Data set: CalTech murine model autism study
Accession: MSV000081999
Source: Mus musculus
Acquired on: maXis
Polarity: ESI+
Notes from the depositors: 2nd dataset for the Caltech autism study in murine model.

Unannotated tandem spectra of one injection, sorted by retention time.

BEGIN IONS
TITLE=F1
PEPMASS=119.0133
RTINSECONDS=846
89.961 15
99.014 29
99.088 30
105.934 23
106.014 23
108.012 100
109.007 27
113.962 61
117.016 30
END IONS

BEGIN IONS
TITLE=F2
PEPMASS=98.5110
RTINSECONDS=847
77.999 22
80.973 3
86.007 4
87.003 100
87.918 4
88.056 2
90.946 3
93.001 4
96.009 24
97.001 3
END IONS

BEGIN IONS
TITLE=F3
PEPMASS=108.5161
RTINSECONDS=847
77.001 15
77.998 33
82.997 14
86.005 4
87.002 100
90.988 3
96.008 6
98.016 5
98.102 3
99.947 5
END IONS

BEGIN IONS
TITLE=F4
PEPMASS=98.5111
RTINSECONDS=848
77.002 4
77.998 20
79.997 5
87.003 100
88.002 9
88.047 2
91.898 5
96.009 47
96.998 11
END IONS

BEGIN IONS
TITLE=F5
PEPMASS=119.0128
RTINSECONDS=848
76.000 61
83.006 54
96.008 69
97.011 56
99.006 48
102.011 61
108.016 100
116.024 93
117.045 52
119.011 37
END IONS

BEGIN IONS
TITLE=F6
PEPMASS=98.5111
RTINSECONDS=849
77.000 5
77.999 10
82.013 5
82.994 6
86.006 4
87.004 100
88.003 15
90.945 4
96.008 27
97.008 7
END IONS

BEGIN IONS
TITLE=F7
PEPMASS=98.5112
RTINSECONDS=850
77.997 34
82.996 12
86.007 11
87.004 100
88.003 12
89.001 7
90.943 15
91.006 18
95.010 8
96.008 48
END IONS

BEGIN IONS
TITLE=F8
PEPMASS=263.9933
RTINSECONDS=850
132.956 12
142.951 14
142.983 15
159.959 14
159.978 20
175.975 100
193.986 13
203.969 23
205.027 14
221.979 55
END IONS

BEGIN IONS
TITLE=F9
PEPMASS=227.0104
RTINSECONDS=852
84.959 42
98.972 48
113.964 100
116.984 24
140.000 73
157.990 51
158.011 49
161.969 24
184.985 33
185.984 65
END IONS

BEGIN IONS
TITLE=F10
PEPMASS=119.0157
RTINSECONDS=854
78.932 48
90.903 91
107.039 100
107.995 33
109.007 70
110.971 85
112.979 64
113.940 76
END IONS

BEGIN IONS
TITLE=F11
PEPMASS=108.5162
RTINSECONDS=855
77.000 17
77.998 93
79.938 13
86.004 30
86.026 16
87.003 100
92.945 18
93.908 19
96.007 86
98.010 15
END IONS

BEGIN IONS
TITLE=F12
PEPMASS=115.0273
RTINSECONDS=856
90.948 100
97.967 24
100.941 28
100.991 31
101.945 38
103.017 42
104.962 35
108.957 29
111.970 36
END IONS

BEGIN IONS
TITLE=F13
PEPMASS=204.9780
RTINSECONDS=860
132.957 27
142.952 26
149.961 14
150.976 12
158.942 11
158.973 85
175.976 37
176.981 100
181.995 16
193.986 21
END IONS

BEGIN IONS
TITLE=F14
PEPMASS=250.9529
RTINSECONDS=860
98.976 25
171.982 21
178.918 20
190.010 17
203.939 21
208.004 19
227.937 100
228.943 18
230.905 17
245.945 38
END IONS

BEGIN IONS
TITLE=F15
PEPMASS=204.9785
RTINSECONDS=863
89.036 12
121.970 12
124.141 11
132.957 24
158.975 47
171.991 12
175.975 20
176.982 100
179.973 12
204.982 21
END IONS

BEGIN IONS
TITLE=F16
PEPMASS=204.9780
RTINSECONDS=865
93.075 17
102.966 25
121.966 16
132.958 16
150.966 18
157.960 16
158.973 100
163.005 15
175.973 20
176.981 59
END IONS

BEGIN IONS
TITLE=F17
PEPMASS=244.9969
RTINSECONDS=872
150.965 24
156.984 59
158.973 26
175.975 72
176.981 46
177.015 25
203.971 24
204.979 100
221.981 78
222.988 50
END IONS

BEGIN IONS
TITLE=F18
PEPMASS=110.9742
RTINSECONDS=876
78.998 65
87.004 100
88.007 29
90.009 48
96.007 30
99.010 34
END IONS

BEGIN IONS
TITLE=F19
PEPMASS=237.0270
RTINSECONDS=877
98.969 12
155.972 100
164.983 12
176.956 12
190.997 19
191.019 11
193.025 15
195.904 12
197.000 17
209.042 12
END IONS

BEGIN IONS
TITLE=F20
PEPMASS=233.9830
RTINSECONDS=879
132.959 47
142.952 32
168.022 13
173.959 20
174.979 16
175.020 14
190.986 12
191.969 100
192.974 23
205.989 18
END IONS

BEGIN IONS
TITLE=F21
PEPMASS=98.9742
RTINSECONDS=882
77.998 13
79.019 5
88.003 6
98.973 100
END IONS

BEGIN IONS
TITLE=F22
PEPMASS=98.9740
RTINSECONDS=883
77.999 10
87.003 16
88.005 10
96.008 5
97.009 5
98.974 100
END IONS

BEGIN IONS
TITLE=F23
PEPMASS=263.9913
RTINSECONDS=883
111.999 18
131.950 20
132.955 32
157.966 30
175.977 100
193.985 41
197.044 22
221.981 75
255.031 20
262.140 20
END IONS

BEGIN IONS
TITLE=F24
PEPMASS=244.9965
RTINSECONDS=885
98.974 24
149.955 24
156.982 19
158.970 48
176.982 50
182.991 21
203.968 43
204.978 100
221.978 41
222.980 26
END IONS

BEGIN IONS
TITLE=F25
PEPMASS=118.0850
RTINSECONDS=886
94.038 10
94.948 6
98.974 11
118.084 100
END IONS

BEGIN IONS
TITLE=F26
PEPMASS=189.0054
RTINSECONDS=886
98.974 100
116.987 25
130.998 14
137.012 15
142.999 33
165.002 32
170.010 14
171.965 12
173.883 21
189.005 70
END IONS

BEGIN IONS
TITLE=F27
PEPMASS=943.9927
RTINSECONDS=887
425.896 13
514.653 14
538.664 12
555.178 12
743.889 11
777.148 14
825.478 12
829.139 11
915.712 13
943.995 100
END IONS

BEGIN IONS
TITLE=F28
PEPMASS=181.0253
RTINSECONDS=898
97.968 50
98.975 100
113.962 22
115.980 16
116.984 14
139.963 10
140.963 22
141.959 68
150.962 12
159.968 14
END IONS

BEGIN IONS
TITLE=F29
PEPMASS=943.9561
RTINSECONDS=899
283.938 86
314.781 100
409.780 67
515.605 75
566.816 78
599.798 64
601.772 75
741.285 81
752.773 64
865.827 78
END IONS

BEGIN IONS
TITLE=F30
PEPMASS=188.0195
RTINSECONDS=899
84.959 21
98.975 100
100.942 9
116.032 7
116.984 30
144.983 17
146.015 10
146.996 7
163.019 40
164.031 14
END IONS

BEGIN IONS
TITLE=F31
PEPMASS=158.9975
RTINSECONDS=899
97.965 15
98.974 100
116.968 25
116.985 62
126.962 16
131.996 10
134.959 12
135.001 14
142.948 20
150.968 10
END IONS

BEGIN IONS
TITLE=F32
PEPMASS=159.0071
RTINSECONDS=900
98.975 100
106.994 9
111.965 7
113.961 9
116.968 7
116.984 20
118.942 9
126.966 8
134.996 11
143.955 14
END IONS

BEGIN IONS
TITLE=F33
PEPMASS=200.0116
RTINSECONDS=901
98.974 100
116.985 44
134.994 14
142.954 11
156.975 19
157.973 28
158.975 17
159.001 17
175.982 35
176.981 11
END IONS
